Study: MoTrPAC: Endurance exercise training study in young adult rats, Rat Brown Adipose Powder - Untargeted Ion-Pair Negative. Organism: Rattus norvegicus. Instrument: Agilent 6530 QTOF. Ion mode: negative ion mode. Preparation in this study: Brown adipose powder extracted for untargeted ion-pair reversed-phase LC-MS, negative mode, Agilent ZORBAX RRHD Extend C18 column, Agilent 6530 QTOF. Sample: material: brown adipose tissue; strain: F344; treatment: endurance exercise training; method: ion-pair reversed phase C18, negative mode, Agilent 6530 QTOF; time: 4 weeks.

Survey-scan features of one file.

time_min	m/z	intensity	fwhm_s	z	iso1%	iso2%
10.93	713.170	4.4e3	7	1	40	19
10.93	587.978	2.8e3	9	1	27	-
10.94	606.931	1.2e4	10	1	16	-
10.94	1094.896	3.7e3	11	1	31	-
10.94	625.938	3.4e3	12	-	-	-
10.94	989.958	2.4e3	15	-	-	-
10.94	1028.001	2.3e3	8	-	-	-
10.94	789.452	2.3e3	7	-	-	-
10.96	1072.914	7.9e3	9	1	39	23
10.96	1068.904	7.5e3	8	1	31	56
10.96	521.008	6.1e3	7	-	-	-
10.96	1042.949	2.9e3	6	-	-	-
10.96	623.925	2.5e3	9	-	-	-
10.98	561.909	6.1e3	10	1	22	38
10.98	771.948	4.7e3	5	-	-	-
10.98	907.094	4.0e3	7	1	49	-
10.98	590.943	3.6e3	15	-	-	-
10.98	1053.939	2.8e3	6	-	-	-
10.98	1090.884	2.7e3	11	1	38	-
10.99	558.900	8.4e3	12	1	28	12
10.99	835.041	5.0e3	6	1	33	-
10.99	549.952	4.2e3	15	1	18	-
10.99	1087.878	3.5e3	13	1	47	-
10.99	1159.042	2.6e3	6	1	54	24
11.01	739.202	4.9e3	13	1	40	-
11.03	1078.929	8.0e3	13	-	-	-
11.03	824.180	2.7e3	11	1	45	-
11.04	748.115	1.0e4	7	1	32	-
11.04	634.930	6.3e3	14	1	21	-
11.04	1100.912	3.7e3	7	1	31	17
11.04	1122.893	2.4e3	8	1	47	-
11.06	719.907	5.9e3	11	1	16	-
11.06	697.924	2.9e3	12	1	28	-
11.08	462.191	8.5e3	11	1	27	10
11.08	643.879	2.8e3	11	1	31	-
11.09	804.885	3.9e3	13	-	-	-
11.13	889.862	2.9e3	14	-	-	-
11.18	571.854	2.9e3	13	-	-	-
11.19	187.007	9.5e3	4	-	-	-
11.19	128.950	2.2e3	14	-	-	-
11.21	100.934	6.8e3	11	-	-	-
11.21	194.989	5.5e3	8	-	-	-
11.21	161.914	5.0e3	9	-	-	-
11.21	395.149	4.9e3	10	-	-	-
11.21	749.925	3.7e3	10	1	39	20
11.21	459.194	3.0e3	8	-	-	-
11.21	792.174	2.7e3	6	-	-	-
11.21	379.296	2.5e3	5	-	-	-
11.21	656.832	2.4e3	12	-	-	-
11.22	63.993	5.6e3	9	-	-	-
11.22	486.876	3.7e3	12	-	-	-
11.22	241.010	3.6e3	10	-	-	-
11.22	822.125	3.5e3	5	-	-	-
11.22	401.899	3.4e3	11	-	-	-
11.22	116.928	3.2e3	14	-	-	-
11.22	823.124	3.1e3	6	-	-	-
11.22	99.926	2.7e3	11	-	-	-
11.22	162.982	2.6e3	7	-	-	-
11.22	590.962	2.6e3	7	-	-	-
11.24	1042.221	8.2e3	5	1	41	19
11.24	115.921	7.2e3	10	-	-	-
11.24	126.988	3.8e3	8	-	-	-
11.24	945.134	3.6e3	5	1	29	-
11.24	951.133	3.2e3	6	1	47	27
11.24	1064.202	2.6e3	5	-	-	-
11.24	741.809	2.4e3	11	-	-	-
11.26	1146.068	7.9e3	8	1	46	24
11.26	112.986	2.8e3	7	-	-	-
11.26	125.983	2.6e3	9	-	-	-
11.27	1159.104	6.9e3	6	1	38	23
11.27	561.541	4.9e3	8	2	35	-
11.27	62.988	4.4e3	13	-	-	-
11.27	226.995	3.9e3	9	-	-	-
11.29	1108.624	3.2e3	8	2	194	-
11.29	1131.105	2.8e3	9	1	56	42
11.29	259.000	2.5e3	8	-	-	-
11.29	209.005	2.4e3	6	-	-	-
11.31	1097.633	8.0e3	6	2	84	-
11.31	207.012	3.8e3	5	-	-	-
11.31	1121.152	2.3e3	6	-	-	-
11.32	546.075	8.8e3	8	2	45	-
11.32	1127.096	7.1e3	9	1	41	43
11.32	1104.149	4.9e3	8	2	96	-
11.36	1014.152	9.1e3	7	1	41	23
11.36	940.620	8.8e3	6	2	58	-
11.36	1036.134	2.8e3	8	1	34	-
11.39	1171.643	6.8e3	4	2	83	-
11.39	382.549	4.9e3	6	-	-	-
11.39	951.612	3.1e3	6	2	80	-
11.39	867.047	2.8e3	6	-	-	-
11.39	957.271	2.2e3	6	1	61	-
11.41	1182.634	6.8e3	5	2	74	-
11.41	999.318	5.4e3	7	1	45	19
11.41	1193.623	3.6e3	5	2	101	-
11.41	798.094	2.9e3	6	-	-	-
11.41	886.060	2.6e3	7	1	41	-
11.41	799.082	2.4e3	5	2	57	-
11.41	889.029	2.4e3	7	-	-	-
11.42	1103.141	3.5e3	8	-	-	-
11.44	1065.001	5.4e3	6	1	45	-
11.44	1149.977	3.5e3	5	1	39	-
11.46	399.322	5.9e3	9	1	33	-
11.47	402.297	5.3e3	7	1	29	-
11.47	339.301	3.3e3	8	1	32	-
11.47	560.273	3.2e3	6	-	-	-
11.49	852.090	1.0e4	6	1	29	16
11.49	915.075	9.0e3	6	1	29	-
11.49	1022.035	6.6e3	6	1	38	18
11.49	432.180	4.5e3	6	-	-	-
11.49	1107.011	4.0e3	6	1	42	28
11.49	549.168	3.9e3	5	1	33	21
11.51	937.057	1.0e4	6	1	29	15
11.51	1191.990	3.0e3	6	1	37	21
11.51	685.133	2.8e3	6	2	53	-
11.51	814.074	2.3e3	6	-	-	-
11.51	780.124	2.3e3	7	1	35	21
11.52	1055.346	4.1e3	6	1	57	-
11.52	1140.324	2.8e3	4	1	43	-
11.54	372.214	1.2e4	7	1	29	5
11.54	366.265	1.0e4	6	1	26	-
11.54	369.240	3.4e3	6	-	-	-
11.57	818.012	6.2e3	8	1	44	-
11.57	637.288	2.8e3	5	1	43	-
11.59	866.158	6.8e3	8	1	33	15
11.62	818.512	3.9e3	9	2	69	-
11.66	1144.169	9.2e3	7	1	48	24
11.66	560.591	6.5e3	6	2	42	-
11.66	1166.151	4.4e3	7	1	44	23
11.66	1188.132	3.4e3	6	1	45	-
11.67	343.260	2.3e3	6	-	-	-
11.69	316.921	6.5e3	40	-	-	-
11.69	168.990	6.2e3	6	-	-	-
11.69	477.184	6.1e3	5	1	25	-
11.71	346.056	2.5e3	79	-	-	-
11.74	784.149	7.4e3	6	1	29	10
11.76	357.312	3.1e3	8	1	36	-
11.76	1104.177	2.2e3	8	1	38	-
11.77	756.183	5.3e3	7	1	37	17
11.79	201.023	1.1e4	5	-	-	-
11.81	485.334	3.0e3	8	1	20	-
11.82	725.117	1.3e4	8	2	60	-
11.82	822.132	4.2e3	6	1	44	-
11.82	259.002	3.0e3	12	-	-	-
11.84	339.301	1.1e4	8	1	23	-
11.84	726.118	5.6e3	7	1	11	-
11.89	180.990	2.8e3	10	-	-	-
11.92	244.986	6.0e3	6	-	-	-
11.96	486.876	7.7e3	34	-	-	-
11.96	401.899	6.5e3	35	-	-	-
11.96	1166.698	2.9e3	18	-	-	-
12.01	343.261	4.1e3	9	1	35	-
12.01	357.313	3.6e3	8	1	25	-
12.02	571.854	9.1e3	32	-	-	-
12.02	880.175	5.0e3	5	1	26	-
12.02	1081.720	4.1e3	27	-	-	-
12.04	656.831	7.3e3	31	-	-	-
12.04	741.809	6.2e3	31	-	-	-
12.04	826.787	5.8e3	26	-	-	-
12.06	911.765	4.9e3	27	-	-	-
12.07	996.741	4.7e3	22	-	-	-
12.11	432.272	6.7e3	8	1	30	-
12.11	141.017	3.8e3	9	-	-	-
12.11	143.992	3.2e3	14	-	-	-
12.11	305.023	2.8e3	17	-	-	-
12.12	650.815	5.3e3	44	-	-	-
12.12	387.025	2.3e3	10	-	-	-
12.14	219.978	8.6e3	11	-	-	-
12.14	381.011	6.1e3	11	1	16	-
12.14	301.982	4.4e3	9	-	-	-
12.14	463.017	3.9e3	17	1	23	-
12.14	468.963	2.8e3	7	-	-	-
12.16	858.132	8.5e3	7	1	32	18
12.16	299.007	7.0e3	12	-	-	-
12.16	383.985	4.6e3	13	-	-	-
12.16	456.999	3.3e3	7	-	-	-
12.16	465.989	2.7e3	9	-	-	-
12.16	880.113	2.3e3	6	-	-	-
12.17	222.953	5.8e3	11	-	-	-
12.17	374.994	4.9e3	11	-	-	-
12.17	559.820	4.0e3	10	-	-	-
12.17	937.091	3.4e3	6	1	31	-
12.17	644.798	3.2e3	13	-	-	-
12.17	943.108	3.1e3	5	-	-	-
12.17	959.073	2.5e3	6	1	37	-
12.17	984.708	2.5e3	20	-	-	-
12.17	474.843	2.2e3	12	-	-	-
12.19	377.968	3.6e3	8	-	-	-
12.19	889.061	3.0e3	6	-	-	-
12.19	814.753	3.0e3	15	-	-	-
12.19	729.775	2.9e3	16	-	-	-
12.21	310.905	5.7e3	15	-	-	-
12.22	480.860	4.1e3	32	-	-	-
12.22	899.730	2.6e3	20	-	-	-
12.26	395.882	6.6e3	29	-	-	-
12.26	389.241	5.0e3	8	1	19	-
12.27	565.837	5.0e3	23	-	-	-
12.27	848.149	3.1e3	8	1	45	-
12.29	430.329	3.6e3	7	1	28	-
12.31	386.230	2.6e3	8	-	-	-
12.32	276.993	2.9e3	4	-	-	-
12.36	210.150	7.4e3	6	-	-	-
12.36	820.770	3.7e3	47	-	-	-
12.36	990.724	3.2e3	58	-	-	-
12.37	735.792	4.5e3	24	-	-	-
12.37	408.056	3.9e3	7	-	-	-
12.39	905.747	3.4e3	73	-	-	-
12.39	1160.679	2.5e3	11	-	-	-
12.41	249.032	3.3e3	5	-	-	-
12.46	414.261	9.7e3	6	1	27	-
12.46	924.125	4.0e3	6	-	-	-
12.46	748.154	2.2e3	7	-	-	-
12.47	872.146	4.8e3	7	1	33	-
12.47	405.228	3.2e3	6	-	-	-
12.47	1009.103	2.7e3	8	1	38	-
12.47	408.203	2.4e3	4	-	-	-
12.52	581.010	2.3e3	5	-	-	-
12.56	481.020	2.5e3	20	-	-	-
12.57	1075.703	3.0e3	36	-	-	-
12.57	431.028	2.9e3	23	-	-	-
12.57	455.019	2.5e3	11	-	-	-
12.61	563.024	2.7e3	14	-	-	-
12.61	495.026	2.4e3	22	-	-	-
12.61	585.031	2.3e3	11	-	-	-
12.64	514.284	6.4e3	9	-	-	-
12.64	760.478	4.6e3	5	1	35	-
12.64	682.224	3.5e3	6	-	-	-
12.64	767.200	2.7e3	5	-	-	-
12.64	510.254	2.4e3	5	-	-	-
12.66	597.246	6.5e3	6	1	27	-
12.66	625.026	3.2e3	14	-	-	-
12.66	631.019	2.3e3	7	-	-	-
12.67	454.051	3.7e3	5	-	-	-
12.67	484.375	3.1e3	6	-	-	-
12.67	559.033	3.0e3	9	-	-	-
12.71	675.031	2.8e3	9	-	-	-
12.72	563.019	5.2e3	17	-	-	-
12.72	525.282	4.0e3	6	1	42	-
12.72	655.034	2.7e3	12	-	-	-
12.72	681.035	2.6e3	17	-	-	-
12.74	343.260	2.6e3	7	-	-	-
12.76	329.192	5.5e3	6	-	-	-
12.76	392.187	3.6e3	8	-	-	-
12.76	539.027	2.6e3	16	-	-	-
12.76	585.023	2.6e3	8	-	-	-
12.76	493.029	2.3e3	18	-	-	-
12.77	437.020	2.9e3	20	-	-	-
12.77	330.194	2.4e3	5	-	-	-
12.79	513.024	3.9e3	28	-	-	-
12.79	373.012	2.5e3	40	-	-	-
12.82	405.015	2.7e3	45	-	-	-
12.84	447.015	2.5e3	17	-	-	-
12.85	886.163	5.9e3	7	1	36	-
12.85	461.019	2.3e3	15	-	-	-
12.87	425.339	2.5e3	7	-	-	-
12.87	431.287	2.4e3	6	-	-	-
12.89	441.011	2.5e3	30	-	-	-
12.89	749.047	2.4e3	25	-	-	-
12.90	400.245	2.3e3	7	-	-	-
12.90	761.040	2.2e3	9	-	-	-
12.92	473.017	3.7e3	19	-	-	-
12.92	483.023	3.1e3	18	-	-	-
12.92	429.015	2.5e3	11	-	-	-
12.94	631.024	4.4e3	18	-	-	-
12.94	553.022	4.0e3	22	1	32	-
12.95	777.042	2.7e3	11	-	-	-
12.95	381.009	2.4e3	15	-	-	-
12.95	419.018	2.3e3	26	-	-	-
12.97	581.018	5.3e3	27	1	37	-
12.97	481.019	3.4e3	30	-	-	-
12.97	423.009	3.1e3	52	-	-	-
12.99	461.020	2.4e3	13	-	-	-
12.99	819.032	2.3e3	6	-	-	-
13.00	558.328	5.8e3	6	1	38	-
13.00	428.276	3.7e3	6	-	-	-
13.00	938.140	2.4e3	6	-	-	-
13.02	513.018	4.1e3	5	-	-	-
13.04	613.026	6.4e3	67	-	-	-
13.04	609.032	6.3e3	68	-	-	-
13.04	280.159	3.5e3	101	-	-	-
13.04	459.018	2.9e3	19	-	-	-
13.05	641.035	6.0e3	70	-	-	-
13.05	539.023	4.7e3	32	-	-	-
13.05	507.019	3.7e3	30	-	-	-
13.05	469.017	3.4e3	17	-	-	-
13.05	602.028	2.6e3	6	-	-	-
13.07	605.027	5.8e3	72	-	-	-
13.07	557.028	5.4e3	50	-	-	-
13.07	685.044	4.5e3	31	-	-	-
13.07	467.017	3.7e3	33	-	-	-
13.07	465.020	3.3e3	10	-	-	-
13.07	769.037	3.2e3	9	-	-	-
13.07	433.010	3.0e3	39	-	-	-
13.07	343.261	2.6e3	8	-	-	-
13.09	497.020	4.2e3	58	-	-	-
13.09	469.023	4.1e3	8	-	-	-
13.09	521.026	3.2e3	31	-	-	-
13.09	604.024	2.4e3	9	-	-	-
13.10	569.025	8.3e3	46	1	26	-
13.10	579.030	6.9e3	48	-	-	-
13.10	385.271	6.9e3	6	-	-	-
13.10	143.108	6.3e3	5	-	-	-
13.10	529.024	5.8e3	52	1	29	103
13.10	621.037	5.2e3	27	1	48	-
13.10	525.024	4.2e3	44	-	-	-
13.10	437.013	3.3e3	19	-	-	-
13.10	401.338	2.9e3	7	-	-	-
13.10	332.183	2.7e3	4	-	-	-
13.10	594.032	2.6e3	4	-	-	-
13.10	542.334	2.6e3	5	-	-	-
13.10	403.012	2.4e3	14	-	-	-
13.10	562.029	2.2e3	23	-	-	-
13.12	251.096	7.3e3	5	-	-	-
13.12	627.031	6.5e3	66	-	-	-
13.12	533.023	5.3e3	38	-	-	-
13.12	501.024	4.5e3	29	-	-	-
13.12	649.030	4.5e3	8	1	49	-
13.12	453.011	3.4e3	50	-	-	-
13.12	445.010	3.3e3	46	-	-	-
13.14	589.033	5.3e3	43	1	51	-
13.14	535.018	5.2e3	53	1	37	-
13.14	667.040	4.7e3	36	-	-	-
13.14	521.017	4.2e3	26	-	-	-
13.14	489.012	4.1e3	32	-	-	-
13.14	419.008	2.9e3	16	-	-	-
13.14	626.033	2.7e3	16	-	-	-
13.14	855.042	2.6e3	14	-	-	-
13.14	674.042	2.4e3	14	-	-	-
13.15	551.028	7.3e3	42	-	-	-
13.15	595.029	6.7e3	56	1	37	-
13.15	519.023	6.3e3	51	-	-	-
13.15	523.012	6.1e3	45	-	-	-
13.15	599.024	5.6e3	59	-	-	-
13.15	541.024	4.8e3	48	-	-	-
13.15	439.007	4.2e3	33	-	-	-
13.15	455.014	3.9e3	48	-	-	-
13.15	664.039	2.8e3	26	-	-	-
13.15	381.001	2.8e3	38	-	-	-
13.15	692.039	2.3e3	9	-	-	-
13.17	549.020	6.3e3	58	-	-	-
13.17	378.154	6.2e3	5	-	-	-
13.17	623.034	6.2e3	56	-	-	-
13.17	577.030	6.0e3	47	-	-	-
13.17	607.032	5.6e3	56	-	-	-
13.17	545.025	5.3e3	62	-	-	-
13.17	543.025	5.2e3	59	-	-	-
13.17	485.013	4.3e3	49	1	35	-
13.17	495.015	4.1e3	55	-	-	-
13.17	375.179	3.9e3	4	-	-	-
13.17	580.027	3.1e3	19	-	-	-
13.17	813.038	2.9e3	21	-	-	-
13.17	674.051	2.6e3	15	-	-	-
13.17	435.013	2.6e3	38	-	-	-
13.17	893.058	2.5e3	26	-	-	-
13.19	561.028	6.4e3	40	-	-	-
13.19	473.010	5.7e3	37	-	-	-
13.19	591.032	5.6e3	57	-	-	-
13.19	603.033	5.0e3	29	-	-	-
13.19	463.010	4.0e3	40	-	-	-
13.19	475.016	3.1e3	30	-	-	-
13.19	461.013	2.7e3	34	-	-	-
13.19	871.049	2.2e3	23	-	-	-
13.20	611.032	6.6e3	44	-	-	-
13.20	511.020	4.5e3	37	-	-	-
13.20	499.018	4.5e3	58	-	-	-
13.20	509.021	4.5e3	32	-	-	-
13.20	767.040	3.9e3	16	-	-	-
13.20	467.013	3.4e3	25	-	-	-
13.20	447.014	2.7e3	21	-	-	-
13.22	505.015	7.1e3	46	-	-	-
13.22	643.036	6.2e3	45	-	-	-
13.22	639.038	5.7e3	41	-	-	-
13.22	501.018	4.1e3	18	-	-	-
13.22	483.015	3.9e3	27	-	-	-
13.22	459.008	3.6e3	38	-	-	-
13.22	465.015	3.6e3	57	-	-	-
13.22	431.008	2.9e3	15	-	-	-
13.22	161.914	2.7e3	49	-	-	-
13.22	638.044	2.7e3	26	-	-	-
13.22	895.060	2.4e3	38	-	-	-
13.22	574.035	2.4e3	4	-	-	-
13.24	537.021	9.2e3	44	-	-	-
13.24	563.025	6.9e3	53	-	-	-
13.24	547.027	6.8e3	31	-	-	-
13.24	559.028	5.2e3	42	-	-	-
13.24	571.028	5.1e3	63	-	-	-
13.24	585.026	4.9e3	59	-	-	-
13.24	513.017	4.9e3	33	-	-	-
13.24	479.018	3.8e3	43	-	-	-
13.24	421.013	3.6e3	28	-	-	-
13.24	437.004	3.1e3	23	-	-	-
13.24	576.033	2.9e3	23	-	-	-
13.24	568.022	2.6e3	20	-	-	-
13.24	618.033	2.5e3	16	-	-	-
13.25	515.019	5.7e3	57	-	-	-
13.25	527.021	5.4e3	54	-	-	-
13.25	477.016	3.9e3	46	-	-	-
13.25	493.019	3.9e3	33	-	-	-
13.25	451.010	3.3e3	22	-	-	-
13.25	421.009	3.0e3	43	-	-	-
13.25	600.025	3.0e3	51	-	-	-
